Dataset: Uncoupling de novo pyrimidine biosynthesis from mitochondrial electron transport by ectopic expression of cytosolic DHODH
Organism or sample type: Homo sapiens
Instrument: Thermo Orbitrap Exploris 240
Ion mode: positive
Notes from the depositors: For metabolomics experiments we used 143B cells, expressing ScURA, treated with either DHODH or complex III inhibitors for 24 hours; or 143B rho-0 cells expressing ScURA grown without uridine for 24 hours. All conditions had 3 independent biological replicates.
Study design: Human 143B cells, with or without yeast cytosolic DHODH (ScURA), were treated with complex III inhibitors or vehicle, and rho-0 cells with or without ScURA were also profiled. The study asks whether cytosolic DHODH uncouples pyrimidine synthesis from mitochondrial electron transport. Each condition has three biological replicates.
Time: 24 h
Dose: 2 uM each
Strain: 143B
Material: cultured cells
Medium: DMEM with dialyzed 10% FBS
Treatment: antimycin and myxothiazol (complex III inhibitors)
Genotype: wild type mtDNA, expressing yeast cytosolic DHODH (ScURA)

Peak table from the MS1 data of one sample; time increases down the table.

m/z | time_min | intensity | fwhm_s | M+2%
103.087 | 8.35 | 6.8e4 | 15 | -
106.086 | 8.35 | 6.8e4 | 38 | -
67.566 | 8.37 | 5.1e5 | 5 | -
205.082 | 8.37 | 2.2e5 | 15 | -
302.064 | 8.37 | 1.4e5 | 19 | -
721.890 | 8.37 | 1.1e5 | 7 | -
869.753 | 8.37 | 1.1e5 | 9 | -
802.086 | 8.37 | 9.9e4 | 7 | -
310.096 | 8.37 | 7.1e4 | 22 | -
777.341 | 8.38 | 6.1e5 | 7 | -
293.098 | 8.38 | 4.4e5 | 7 | -
343.124 | 8.38 | 4.2e5 | 17 | -
631.075 | 8.38 | 4.2e5 | 21 | -
388.181 | 8.38 | 3.0e5 | 18 | -
325.113 | 8.38 | 2.5e5 | 19 | -
163.060 | 8.38 | 1.5e5 | 16 | -
246.079 | 8.38 | 1.0e5 | 22 | -
713.132 | 8.38 | 7.5e4 | 13 | -
117.066 | 8.38 | 6.6e4 | 39 | -
191.111 | 8.40 | 1.2e5 | 37 | -
870.609 | 8.40 | 8.8e4 | 15 | -
838.033 | 8.40 | 7.7e4 | 12 | -
241.031 | 8.41 | 6.2e5 | 13 | -
842.369 | 8.41 | 2.6e5 | 8 | -
777.650 | 8.41 | 1.7e5 | 12 | -
842.452 | 8.41 | 1.2e5 | 24 | -
99.055 | 8.41 | 1.1e5 | 44 | -
195.088 | 8.43 | 2.4e5 | 37 | -
284.053 | 8.43 | 1.7e5 | 15 | -
721.745 | 8.43 | 1.4e5 | 13 | -
632.076 | 8.43 | 1.1e5 | 22 | -
254.160 | 8.43 | 9.2e4 | 373 | -
70.008 | 8.43 | 8.9e4 | 20 | -
646.045 | 8.43 | 8.6e4 | 19 | -
721.530 | 8.43 | 7.9e4 | 6 | -
383.218 | 8.43 | 6.9e4 | 32 | -
869.895 | 8.44 | 1.1e5 | 16 | -
312.165 | 8.44 | 7.7e4 | 29 | -
282.118 | 8.44 | 6.7e4 | 7 | -
360.150 | 8.46 | 6.4e5 | 20 | -
260.053 | 8.46 | 2.0e5 | 11 | -
572.068 | 8.46 | 1.4e5 | 13 | -
834.294 | 8.46 | 1.1e5 | 20 | -
747.554 | 8.46 | 1.1e5 | 19 | -
870.181 | 8.46 | 1.1e5 | 28 | -
843.118 | 8.46 | 9.5e4 | 8 | -
546.203 | 8.46 | 7.2e4 | 18 | -
67.566 | 8.48 | 9.3e5 | 11 | -
422.036 | 8.48 | 9.0e5 | 13 | -
405.010 | 8.48 | 9.0e5 | 12 | -
777.110 | 8.48 | 8.7e5 | 32 | -
168.065 | 8.48 | 7.1e5 | 10 | -
407.166 | 8.48 | 2.6e5 | 7 | -
870.038 | 8.48 | 1.3e5 | 22 | -
98.060 | 8.48 | 1.1e5 | 17 | -
777.727 | 8.48 | 1.1e5 | 20 | -
426.992 | 8.48 | 1.1e5 | 25 | -
774.629 | 8.48 | 9.6e4 | 9 | -
836.948 | 8.48 | 9.5e4 | 7 | -
653.147 | 8.48 | 9.5e4 | 20 | -
325.043 | 8.48 | 8.0e4 | 12 | -
809.012 | 8.48 | 6.8e4 | 10 | -
842.036 | 8.49 | 1.1e6 | 32 | -
138.055 | 8.49 | 8.9e5 | 9 | -
777.264 | 8.49 | 7.1e5 | 25 | -
187.079 | 8.49 | 4.0e5 | 9 | -
144.065 | 8.49 | 3.5e5 | 9 | -
187.071 | 8.49 | 2.8e5 | 10 | -
213.095 | 8.49 | 2.0e5 | 25 | -
67.677 | 8.49 | 1.8e5 | 12 | -
223.118 | 8.49 | 1.6e5 | 383 | -
315.059 | 8.49 | 1.3e5 | 9 | -
126.055 | 8.49 | 1.3e5 | 10 | -
815.512 | 8.49 | 1.1e5 | 17 | -
836.865 | 8.49 | 9.9e4 | 8 | -
69.457 | 8.49 | 9.5e4 | 13 | -
784.053 | 8.49 | 9.4e4 | 19 | -
96.044 | 8.49 | 7.7e4 | 10 | -
274.092 | 8.49 | 7.6e4 | 11 | -
172.097 | 8.49 | 7.2e4 | 41 | -
840.950 | 8.49 | 6.7e4 | 7 | -
815.330 | 8.51 | 1.5e5 | 15 | -
196.080 | 8.51 | 1.2e5 | 33 | -
269.211 | 8.51 | 1.0e5 | 149 | -
815.421 | 8.51 | 8.6e4 | 6 | -
834.527 | 8.51 | 8.0e4 | 6 | -
721.817 | 8.51 | 7.9e4 | 14 | -
841.618 | 8.52 | 9.3e5 | 35 | -
842.119 | 8.52 | 7.8e5 | 30 | -
777.341 | 8.52 | 6.4e5 | 18 | -
842.202 | 8.52 | 6.0e5 | 28 | -
841.534 | 8.52 | 5.3e5 | 29 | -
777.495 | 8.52 | 2.9e5 | 17 | -
415.175 | 8.52 | 2.3e5 | 10 | -
777.650 | 8.52 | 1.3e5 | 8 | -
212.043 | 8.52 | 1.1e5 | 7 | -
400.244 | 8.52 | 1.0e5 | 37 | -
215.094 | 8.52 | 9.0e4 | 27 | -
747.887 | 8.52 | 7.6e4 | 7 | -
896.963 | 8.52 | 7.0e4 | 15 | -
